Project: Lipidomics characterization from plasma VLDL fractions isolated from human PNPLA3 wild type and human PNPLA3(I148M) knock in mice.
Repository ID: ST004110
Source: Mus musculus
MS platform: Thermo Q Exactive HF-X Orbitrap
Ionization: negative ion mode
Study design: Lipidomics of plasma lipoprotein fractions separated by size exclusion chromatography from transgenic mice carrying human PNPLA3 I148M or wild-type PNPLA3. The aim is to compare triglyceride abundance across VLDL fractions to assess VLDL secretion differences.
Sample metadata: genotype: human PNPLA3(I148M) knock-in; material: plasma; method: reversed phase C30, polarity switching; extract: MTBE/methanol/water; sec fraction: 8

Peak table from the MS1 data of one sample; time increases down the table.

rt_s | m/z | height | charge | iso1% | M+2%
83 | 214.0508 | 5.6e4 | - | - | -
83 | 215.1284 | 5.0e4 | - | - | -
84 | 333.0773 | 1.1e5 | - | - | -
84 | 236.1055 | 1.1e5 | - | - | -
84 | 347.8758 | 1.1e5 | - | - | -
84 | 215.0509 | 5.9e4 | - | - | -
84 | 245.9891 | 5.4e4 | - | - | -
84 | 456.8980 | 5.1e4 | - | - | -
85 | 248.7298 | 6.6e4 | - | - | -
86 | 221.1545 | 5.4e4 | - | - | -
87 | 201.8017 | 1.8e5 | - | - | -
87 | 247.1050 | 1.8e5 | - | - | -
87 | 226.9658 | 1.8e5 | - | - | -
87 | 259.8165 | 1.7e5 | - | - | -
87 | 246.8527 | 1.6e5 | - | - | -
87 | 285.9090 | 1.4e5 | - | - | -
87 | 256.9554 | 1.4e5 | - | - | -
87 | 221.8426 | 1.3e5 | - | - | -
87 | 227.0282 | 7.6e4 | - | - | -
87 | 356.0755 | 1.7e5 | - | - | -
87 | 317.0823 | 9.1e4 | - | - | -
87 | 534.9319 | 5.0e4 | - | - | -
88 | 523.1018 | 1.5e5 | 1 | 37 | -
88 | 355.8382 | 1.2e5 | - | - | -
88 | 222.8976 | 1.1e5 | - | - | -
88 | 225.7955 | 1.0e5 | - | - | -
88 | 282.0985 | 1.0e5 | - | - | -
88 | 226.8009 | 6.4e4 | - | - | -
88 | 229.0503 | 6.2e4 | - | - | -
88 | 250.1609 | 4.3e4 | - | - | -
91 | 248.9494 | 1.6e5 | - | - | -
91 | 239.0671 | 6.0e4 | - | - | -
92 | 349.8734 | 6.8e4 | - | - | -
92 | 297.9852 | 5.4e4 | - | - | -
92 | 239.9029 | 5.1e4 | - | - | -
92 | 237.0756 | 4.3e4 | - | - | -
93 | 249.0068 | 1.8e5 | - | - | -
95 | 293.1401 | 1.2e5 | - | - | -
95 | 568.8927 | 6.0e4 | - | - | -
96 | 316.9609 | 4.4e4 | - | - | -
98 | 249.0018 | 1.4e5 | - | - | -
98 | 204.9565 | 4.9e4 | - | - | -
98 | 289.0875 | 9.8e4 | - | - | -
98 | 508.8920 | 4.7e4 | - | - | -
99 | 480.9607 | 3.9e4 | - | - | -
100 | 466.9452 | 5.3e4 | - | - | -
100 | 590.8975 | 4.1e4 | - | - | -
101 | 348.8573 | 6.6e4 | - | - | -
102 | 312.9200 | 5.8e4 | - | - | -
102 | 492.8560 | 5.4e4 | - | - | -
102 | 654.8255 | 5.2e4 | - | - | -
102 | 486.9520 | 4.3e4 | - | - | -
103 | 248.8300 | 7.1e4 | - | - | -
103 | 272.0509 | 3.9e4 | - | - | -
104 | 229.0509 | 5.7e4 | - | - | -
105 | 624.8584 | 5.0e4 | - | - | -
105 | 343.9952 | 4.8e4 | - | - | -
106 | 280.1555 | 7.1e4 | - | - | -
106 | 298.1567 | 6.0e4 | - | - | -
106 | 249.1204 | 4.5e4 | - | - | -
107 | 249.0068 | 1.9e5 | - | - | -
107 | 249.1166 | 6.0e4 | - | - | -
107 | 233.1544 | 5.1e4 | - | - | -
108 | 248.9378 | 9.6e4 | - | - | -
108 | 346.8844 | 6.1e4 | - | - | -
108 | 640.8110 | 4.4e4 | - | - | -
108 | 301.5247 | 3.8e4 | - | - | -
109 | 200.9189 | 4.0e4 | - | - | -
110 | 248.7298 | 6.7e4 | - | - | -
110 | 411.1042 | 5.4e4 | - | - | -
110 | 275.8795 | 4.4e4 | - | - | -
110 | 212.9789 | 4.3e4 | - | - | -
111 | 529.1301 | 4.4e4 | - | - | -
112 | 247.1054 | 4.9e4 | - | - | -
112 | 346.9970 | 3.8e4 | - | - | -
113 | 492.8559 | 4.3e4 | - | - | -
114 | 294.9540 | 6.2e4 | - | - | -
115 | 239.0671 | 5.3e4 | - | - | -
116 | 309.1739 | 6.2e4 | - | - | -
117 | 356.8882 | 4.7e4 | - | - | -
117 | 247.7954 | 4.5e4 | - | - | -
117 | 249.0016 | 1.4e5 | - | - | -
117 | 304.9145 | 7.0e4 | - | - | -
117 | 315.2544 | 5.1e4 | - | - | -
117 | 508.8933 | 4.2e4 | - | - | -
118 | 249.1176 | 6.3e4 | - | - | -
119 | 221.8005 | 1.2e5 | - | - | -
119 | 301.5249 | 6.1e4 | - | - | -
119 | 458.8946 | 5.9e4 | - | - | -
119 | 640.8095 | 4.8e4 | - | - | -
120 | 248.9364 | 8.9e4 | - | - | -
120 | 844.9484 | 5.5e4 | - | - | -
121 | 248.9494 | 1.5e5 | - | - | -
121 | 262.9896 | 5.7e4 | - | - | -
122 | 283.1917 | 6.8e4 | - | - | -
122 | 248.7298 | 6.7e4 | - | - | -
122 | 371.8765 | 6.0e4 | - | - | -
122 | 249.9639 | 4.6e4 | - | - | -
122 | 346.9972 | 4.5e4 | - | - | -
123 | 505.9038 | 4.0e4 | - | - | -
123 | 243.0605 | 3.8e4 | - | - | -
124 | 224.8995 | 6.6e4 | - | - | -
124 | 242.1765 | 5.2e4 | - | - | -
125 | 346.8847 | 5.6e4 | - | - | -
125 | 486.9521 | 4.6e4 | - | - | -
126 | 212.9789 | 5.2e4 | - | - | -
126 | 492.8561 | 5.2e4 | - | - | -
127 | 421.2272 | 7.7e4 | - | - | -
128 | 312.0430 | 6.6e4 | - | - | -
128 | 522.9103 | 4.6e4 | - | - | -
130 | 265.1479 | 5.3e4 | - | - | -
131 | 393.9436 | 4.1e4 | - | - | -
132 | 249.2142 | 5.1e4 | - | - | -
133 | 227.9066 | 6.4e4 | - | - | -
133 | 426.8864 | 3.9e4 | - | - | -
134 | 236.9296 | 8.8e4 | - | - | -
134 | 285.9092 | 6.7e4 | - | - | -
134 | 346.9975 | 5.3e4 | - | - | -
134 | 514.8942 | 5.1e4 | - | - | -
135 | 301.5274 | 4.4e4 | - | - | -
136 | 552.9425 | 5.3e4 | - | - | -
136 | 245.9889 | 4.9e4 | - | - | -
137 | 556.8707 | 5.1e4 | - | - | -
138 | 610.8429 | 5.3e4 | - | - | -
139 | 656.8228 | 5.2e4 | - | - | -
140 | 247.7954 | 5.4e4 | - | - | -
140 | 602.8541 | 4.7e4 | - | - | -
140 | 534.9317 | 4.5e4 | - | - | -
142 | 652.8297 | 4.0e4 | - | - | -
142 | 356.9141 | 3.8e4 | - | - | -
143 | 576.8823 | 6.2e4 | - | - | -
144 | 392.8197 | 5.9e4 | - | - | -
144 | 346.8843 | 5.3e4 | - | - | -
144 | 244.0556 | 5.2e4 | - | - | -
145 | 506.8723 | 4.1e4 | - | - | -
146 | 230.9559 | 8.6e4 | - | - | -
148 | 248.9445 | 1.6e5 | - | - | -
148 | 250.1452 | 6.7e4 | - | - | -
148 | 249.2142 | 5.4e4 | - | - | -
148 | 426.8863 | 5.3e4 | - | - | -
148 | 212.9790 | 4.2e4 | - | - | -
149 | 346.9974 | 7.1e4 | - | - | -
149 | 586.8372 | 5.9e4 | - | - | -
149 | 222.8976 | 5.3e4 | - | - | -
149 | 582.9091 | 5.3e4 | - | - | -
150 | 654.8257 | 5.7e4 | - | - | -
151 | 440.8891 | 3.9e4 | - | - | -
152 | 485.1402 | 8.4e4 | - | - | -
152 | 239.9029 | 5.5e4 | - | - | -
152 | 490.8586 | 5.4e4 | - | - | -
152 | 844.9483 | 5.0e4 | - | - | -
152 | 356.8882 | 4.9e4 | - | - | -
153 | 297.1534 | 4.8e4 | - | - | -
153 | 480.9609 | 4.2e4 | - | - | -
153 | 550.9451 | 7.3e4 | - | - | -
153 | 250.9806 | 5.2e4 | - | - | -
154 | 200.9191 | 4.1e4 | - | - | -
155 | 249.9641 | 5.7e4 | - | - | -
157 | 353.9552 | 4.5e4 | - | - | -
157 | 514.8940 | 4.2e4 | - | - | -
159 | 508.8933 | 6.5e4 | - | - | -
159 | 602.8540 | 5.1e4 | - | - | -
159 | 249.0147 | 4.9e4 | - | - | -
160 | 348.8826 | 6.3e4 | - | - | -
160 | 346.8841 | 6.2e4 | - | - | -
160 | 534.9315 | 5.1e4 | - | - | -
161 | 369.8785 | 1.2e5 | - | - | -
161 | 312.9200 | 5.8e4 | - | - | -
161 | 301.5260 | 5.1e4 | - | - | -
161 | 243.0605 | 4.8e4 | - | - | -
163 | 272.8989 | 7.3e4 | - | - | -
163 | 248.9448 | 1.7e5 | - | - | -
163 | 349.8733 | 5.9e4 | - | - | -
164 | 312.0427 | 6.3e4 | - | - | -
164 | 610.8431 | 5.1e4 | - | - | -
165 | 542.8538 | 6.9e4 | - | - | -
165 | 224.8034 | 4.9e4 | - | - | -
166 | 248.8283 | 7.5e4 | - | - | -
166 | 582.9092 | 7.3e4 | - | - | -
166 | 357.9046 | 6.9e4 | - | - | -
167 | 248.9493 | 1.7e5 | - | - | -
167 | 378.1537 | 8.0e4 | - | - | -
167 | 212.9789 | 6.5e4 | - | - | -
167 | 229.0080 | 5.0e4 | - | - | -
168 | 262.9895 | 5.9e4 | - | - | -
168 | 249.1208 | 5.4e4 | - | - | -
168 | 346.9973 | 5.3e4 | - | - | -
168 | 204.9564 | 4.8e4 | - | - | -
168 | 514.8942 | 4.4e4 | - | - | -
169 | 347.8759 | 7.5e4 | - | - | -
169 | 522.9101 | 7.2e4 | - | - | -
169 | 471.9431 | 4.1e4 | - | - | -
171 | 624.8592 | 6.3e4 | - | - | -
171 | 248.9408 | 1.8e5 | - | - | -
172 | 229.0506 | 6.8e4 | - | - | -
172 | 586.8381 | 5.3e4 | - | - | -
173 | 221.8006 | 7.9e4 | - | - | -
173 | 301.5258 | 4.8e4 | - | - | -
174 | 378.9329 | 1.2e5 | - | - | -
174 | 348.8826 | 7.0e4 | - | - | -
